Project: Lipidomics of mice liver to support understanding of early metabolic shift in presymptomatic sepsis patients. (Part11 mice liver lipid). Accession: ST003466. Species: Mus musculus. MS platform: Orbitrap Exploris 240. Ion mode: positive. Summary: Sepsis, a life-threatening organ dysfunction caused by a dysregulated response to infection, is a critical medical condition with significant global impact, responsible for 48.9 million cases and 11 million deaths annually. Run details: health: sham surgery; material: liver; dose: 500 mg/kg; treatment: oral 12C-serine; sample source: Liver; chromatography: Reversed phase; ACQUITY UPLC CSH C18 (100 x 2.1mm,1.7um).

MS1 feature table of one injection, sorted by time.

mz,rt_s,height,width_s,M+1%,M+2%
291.163,33,1.1e6,3,29,-
221.170,33,9.7e5,2,-,-
276.158,33,6.8e5,3,35,-
241.215,33,4.9e5,3,33,-
441.332,33,4.3e5,3,26,-
235.185,33,3.2e5,3,-,-
522.203,33,2.0e5,2,-,-
306.169,33,2.0e5,3,-,-
284.155,33,1.9e5,3,-,-
299.161,33,1.4e5,3,-,-
362.759,33,4.6e5,3,47,-
256.850,33,4.1e5,3,-,-
241.204,33,4.1e5,3,-,-
469.364,33,2.4e5,3,-,-
302.196,34,1.0e6,3,22,-
346.223,34,8.7e5,3,-,-
265.112,34,8.0e5,3,-,-
432.281,34,5.1e5,3,-,-
476.307,34,4.2e5,2,-,-
564.359,34,2.0e5,2,-,-
608.385,34,1.9e5,2,59,-
239.149,35,6.5e5,2,-,-
283.175,35,5.8e5,3,-,-
254.095,38,1.3e6,3,-,-
384.296,40,1.3e6,2,-,-
316.212,40,4.7e5,3,-,-
357.214,41,1.1e6,3,32,-
571.283,41,8.7e5,3,-,-
583.879,41,5.0e5,3,-,-
268.999,42,1.6e6,3,-,-
486.266,44,1.8e6,4,-,-
627.386,44,1.3e6,5,-,-
219.095,44,1.1e6,4,-,-
227.449,44,9.6e5,4,-,-
227.452,44,1.2e6,5,-,-
500.302,44,1.2e6,3,-,-
461.251,44,1.1e6,4,-,-
223.064,45,1.3e6,3,-,-
473.264,45,1.2e6,4,-,-
441.208,45,1.1e6,4,-,-
483.249,45,9.0e5,3,-,-
483.982,45,6.5e5,5,-,-
724.966,46,6.6e5,3,-,-
214.918,46,4.3e5,14,-,-
208.060,48,1.5e5,2,-,-
455.786,48,3.8e5,3,44,-
429.227,48,2.6e5,3,-,-
281.111,48,1.9e5,3,-,-
390.219,49,5.7e5,3,-,-
910.563,49,3.0e5,3,71,-
288.290,49,2.4e5,6,-,-
232.928,49,2.2e5,15,-,-
273.185,50,5.0e5,5,26,-
282.905,50,3.3e5,16,-,-
472.306,50,2.7e5,3,-,-
221.154,50,2.3e5,3,-,-
570.283,50,1.8e5,3,-,-
253.180,51,2.6e5,3,-,-
755.469,51,1.5e5,3,-,-
470.290,52,1.3e6,3,30,-
414.228,52,3.6e5,3,27,-
414.373,52,3.0e5,3,27,-
263.128,52,1.5e5,4,-,-
223.064,52,1.8e6,3,-,-
640.393,52,6.9e5,4,80,-
566.324,52,5.6e5,3,30,-
297.082,52,5.5e5,3,-,-
567.364,52,5.3e5,3,36,-
225.043,52,3.0e5,3,-,-
353.049,52,2.7e5,3,23,-
427.265,52,2.3e5,3,60,-
748.542,52,1.9e5,5,49,-
442.259,52,1.6e5,3,28,-
281.051,52,1.5e5,3,-,-
506.267,53,1.2e6,3,26,29
433.178,53,9.3e5,3,26,31
337.075,53,6.4e5,3,20,16
299.062,53,3.8e5,3,20,10
478.236,53,3.5e5,3,23,24
450.204,53,2.5e5,3,30,35
225.060,53,2.1e5,3,-,-
224.062,53,2.1e5,3,-,-
430.259,53,1.7e5,3,26,-
263.121,53,1.5e5,4,-,-
266.150,54,7.3e5,3,13,-
210.087,54,5.9e5,3,-,-
660.489,54,3.2e5,4,42,-
704.516,54,2.6e5,5,44,-
530.348,54,1.6e5,4,45,-
616.463,54,3.7e5,7,33,-
478.322,55,1.0e6,3,35,8
440.337,55,2.9e5,4,27,-
578.040,55,1.8e5,8,84,-
428.389,56,4.0e5,3,38,-
572.437,56,3.9e5,8,36,-
500.277,56,3.7e5,3,25,-
350.173,56,1.6e5,3,-,-
528.411,56,3.8e5,12,32,-
597.375,57,2.0e5,4,-,-
247.169,57,1.9e5,3,-,-
334.178,57,1.7e5,3,-,-
484.384,58,4.0e5,8,-,-
606.295,59,1.6e6,5,38,-
440.358,59,5.3e5,8,-,-
587.314,59,5.3e5,3,-,-
678.296,59,4.4e5,3,-,-
550.329,59,3.4e5,4,-,-
280.263,59,2.7e5,3,-,-
762.558,59,2.5e5,4,-,-
520.331,59,2.5e5,6,-,-
503.114,59,2.3e5,4,-,-
303.647,59,2.2e5,3,-,-
704.255,59,2.1e5,3,-,-
298.274,59,2.0e5,3,-,-
595.341,59,2.0e5,3,-,-
476.277,59,1.9e5,3,-,-
658.307,59,1.9e5,3,-,-
512.416,59,1.9e5,14,-,-
242.121,59,1.6e5,14,-,-
236.168,59,1.6e5,4,-,-
424.363,59,1.5e5,13,-,-
652.292,60,1.3e6,4,36,-
706.291,60,7.5e5,4,-,-
468.308,60,6.0e5,3,-,-
720.280,60,4.3e5,3,-,-
718.531,60,3.6e5,4,35,-
782.251,60,3.4e5,4,-,-
594.337,60,2.9e5,3,-,-
688.287,60,2.6e5,3,-,-
470.369,60,2.2e5,3,-,-
642.264,60,2.0e5,3,-,-
636.314,60,1.9e5,3,-,-
311.222,60,1.6e5,3,-,-
850.543,60,6.4e5,3,-,-
442.295,60,4.1e5,3,-,-
352.306,60,1.9e5,5,-,-
224.128,61,1.1e6,365,-,-
674.505,61,4.8e5,4,-,-
300.145,61,4.2e5,127,-,-
430.404,61,1.4e6,3,43,-
548.275,61,7.2e5,3,-,-
385.274,61,6.1e5,3,-,-
630.478,61,5.0e5,3,-,-
564.240,61,5.0e5,3,-,-
628.292,62,1.1e6,3,-,-
781.983,62,4.7e5,5,60,-
654.296,62,3.4e5,5,-,-
275.201,63,1.1e6,4,-,-
586.453,63,6.8e5,5,-,-
446.399,63,5.4e5,6,-,-
516.306,63,4.0e5,6,-,-
521.992,63,3.3e5,3,-,-
610.308,63,2.6e5,8,-,-
1063.677,63,1.5e6,3,-,-
203.086,63,1.1e6,5,-,-
1085.657,63,9.2e5,2,-,-
429.066,63,5.4e5,3,-,-
427.068,64,1.6e6,3,-,-
604.292,64,1.5e6,3,42,-
299.078,64,1.4e6,3,-,-
411.094,64,1.3e6,4,40,24
281.051,64,9.9e5,3,-,-
225.043,64,8.9e5,3,-,-
658.290,64,8.7e5,4,-,-
1062.658,64,8.1e5,3,-,-
355.070,64,6.4e5,3,-,-
225.060,64,6.2e5,3,-,-
672.280,64,5.0e5,3,-,-
630.296,64,4.9e5,3,-,-
396.332,64,4.8e5,9,-,-
227.451,64,4.3e5,5,-,-
524.275,65,7.9e5,3,-,-
224.063,65,7.1e5,4,-,-
361.274,65,6.1e5,3,-,-
592.335,65,5.5e5,3,-,-
498.400,65,5.4e5,3,-,-
448.341,65,4.5e5,3,-,-
452.277,65,4.9e5,3,-,-
564.296,65,3.5e5,3,-,-
454.374,66,5.6e5,3,-,-
335.279,66,4.0e5,5,-,-
239.103,66,3.5e5,14,-,-
620.358,66,2.1e5,3,-,-
352.306,66,2.0e5,2,-,-
424.342,67,1.2e6,3,22,-
395.277,67,4.3e5,9,-,-
418.353,67,3.5e5,6,-,-
337.274,67,3.0e5,3,-,-
500.275,67,2.7e5,3,-,-
516.240,67,2.2e5,3,-,-
411.251,67,1.6e5,3,-,-
528.309,67,5.2e5,3,33,-
410.348,67,4.0e5,4,31,-
291.253,67,2.4e5,4,-,-
688.521,67,1.6e5,4,39,-
482.324,69,6.1e5,4,32,-
349.295,69,2.7e5,4,22,-
644.495,69,1.9e5,6,-,-
355.284,69,3.1e5,6,-,-
366.321,69,1.5e5,5,21,-
